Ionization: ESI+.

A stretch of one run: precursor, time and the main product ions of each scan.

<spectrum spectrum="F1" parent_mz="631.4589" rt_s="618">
<moz>631.460 628.434 629.425 629.399 628.983 309.899 465.039 449.240 210.077 221.994 468.907 629.324 154.921 548.517 561.040 628.954 270.117 333.119</moz>
<y>100 19 15 13 11 10 9 9 8 8 8 8 8 8 8 7 7 7</y>
</spectrum>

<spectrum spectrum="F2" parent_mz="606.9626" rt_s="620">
<moz>605.423 604.416 204.923 466.321 200.125 252.163 437.236 449.926 605.319 95.087 213.023 345.251 184.213 244.177 263.162 466.663 285.016 371.288</moz>
<y>100 86 52 44 39 39 39 39 39 38 38 38 36 36 36 36 35 35</y>
</spectrum>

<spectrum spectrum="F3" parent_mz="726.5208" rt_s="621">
<moz>686.426 685.431 723.503 724.853 724.031 724.563 255.147 117.092 687.431 244.168 724.530 629.477 641.430 248.828 258.160 723.814 724.949 501.306</moz>
<y>100 98 89 78 68 65 59 57 54 51 51 49 49 44 44 44 44 42</y>
</spectrum>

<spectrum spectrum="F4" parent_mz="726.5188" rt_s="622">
<moz>685.435 723.999 686.447 302.210 724.834 327.182 117.093 81.031 438.278 724.528 724.572 267.196 445.277 641.502 724.424 363.912 685.490 449.299</moz>
<y>100 76 66 57 43 38 38 37 34 32 32 32 32 32 30 29 29 28</y>
</spectrum>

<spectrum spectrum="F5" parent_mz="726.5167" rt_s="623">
<moz>685.437 724.016 723.848 247.831 686.443 677.440 467.310 613.411 322.710 290.274 723.522 225.076 610.440 87.041 506.351 724.954 81.036 267.179</moz>
<y>100 34 28 25 25 23 21 21 19 18 16 16 16 15 15 15 15 15</y>
</spectrum>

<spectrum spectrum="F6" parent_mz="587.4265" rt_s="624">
<moz>587.435 283.110 306.752 585.447 459.026 181.082 299.074 585.372 265.144 299.302 339.146 381.181 584.405 359.162 558.034 85.053 283.016 423.270</moz>
<y>100 13 12 10 9 9 8 8 8 8 8 8 7 7 7 7 7 7</y>
</spectrum>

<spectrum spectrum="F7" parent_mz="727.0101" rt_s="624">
<moz>725.492 685.422 686.441 723.518 724.997 724.529 725.172 195.107 724.481 723.840 351.214 705.658 724.738 403.297 724.435 287.196 724.018 352.713</moz>
<y>100 13 11 10 8 8 8 7 6 6 6 5 5 5 5 5 5 5</y>
</spectrum>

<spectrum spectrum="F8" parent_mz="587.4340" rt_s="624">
<moz>587.433 585.382 345.153 585.433 584.369 508.991 307.310 364.791 353.327 523.992 585.483 585.533 585.737 306.827 568.793 559.020 184.957 117.088</moz>
<y>100 16 9 8 8 7 7 7 7 7 7 7 7 6 6 6 6 6</y>
</spectrum>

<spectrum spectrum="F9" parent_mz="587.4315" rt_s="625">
<moz>587.438 584.735 585.399 585.464 210.090 123.045 539.365 237.108 247.168 325.121 539.435 164.076 175.141 306.980 292.303 183.212 195.104 351.005</moz>
<y>100 21 19 14 10 10 9 9 8 8 8 8 8 8 7 7 7 7</y>
</spectrum>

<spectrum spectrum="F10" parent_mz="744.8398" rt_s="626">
<moz>744.846 228.811 621.411 741.532 137.109 526.698 278.931 743.102 350.224 264.175 297.245 725.514 407.208 200.957 215.149 209.070 270.075 605.880</moz>
<y>100 13 12 12 11 11 10 10 10 10 10 10 9 9 9 9 9 9</y>
</spectrum>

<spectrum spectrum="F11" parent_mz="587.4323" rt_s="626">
<moz>587.432 558.020 585.279 584.727 547.016 248.200 295.194 522.173 585.537 227.245 230.990 380.195 123.045 195.094 349.155 115.108 281.138 231.068</moz>
<y>100 8 8 7 4 4 4 4 4 4 4 4 3 3 3 3 3 3</y>
</spectrum>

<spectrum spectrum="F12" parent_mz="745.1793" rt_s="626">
<moz>745.173 123.044 743.194 737.501 435.298 712.277 743.155 415.921 422.286 473.986 418.270 673.220 666.791 742.144 684.820 137.114 255.121 680.736</moz>
<y>100 20 16 13 12 11 11 11 11 11 10 10 10 10 9 9 9 9</y>
</spectrum>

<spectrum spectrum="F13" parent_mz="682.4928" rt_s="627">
<moz>682.497 680.456 680.971 680.712 388.253 679.399 206.141 679.313 628.043 621.461 680.014 680.776 237.060 539.489 349.226 679.965 364.247 523.957</moz>
<y>100 57 48 17 16 15 14 13 13 12 12 11 11 11 11 11 10 10</y>
</spectrum>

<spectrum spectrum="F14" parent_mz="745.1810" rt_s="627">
<moz>745.177 743.203 493.661 380.253 570.258 532.354 583.416 743.522 438.843 264.169 740.978 742.868 247.835 307.121 699.965 183.177 297.226 371.239</moz>
<y>100 21 19 16 13 13 13 13 12 11 11 11 11 11 11 10 10 10</y>
</spectrum>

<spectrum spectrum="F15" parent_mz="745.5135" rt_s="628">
<moz>745.510 743.199 743.518 115.075 244.168 743.836 583.897 408.745 81.031 253.166 480.330 235.162 375.002 139.075 336.974 737.508 738.505 239.173</moz>
<y>100 23 18 13 12 12 11 11 10 10 10 9 9 9 9 9 9 9</y>
</spectrum>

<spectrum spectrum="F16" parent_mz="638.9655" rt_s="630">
<moz>638.969 637.456 637.302 592.560 494.058 623.249 591.221 97.095 269.156 455.228 348.973 440.187 382.038 117.095 457.358 573.038 637.175 107.966</moz>
<y>100 21 12 11 11 10 10 9 9 9 9 9 8 8 8 8 8 8</y>
</spectrum>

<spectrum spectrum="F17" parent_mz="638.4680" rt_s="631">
<moz>638.466 634.962 500.930 616.133 635.457 250.251 635.521 635.908 233.081 613.017 198.019 271.115 439.339 147.959 201.009 303.153 411.159 470.991</moz>
<y>100 15 12 11 11 10 9 9 8 8 8 7 7 7 7 7 7 7</y>
</spectrum>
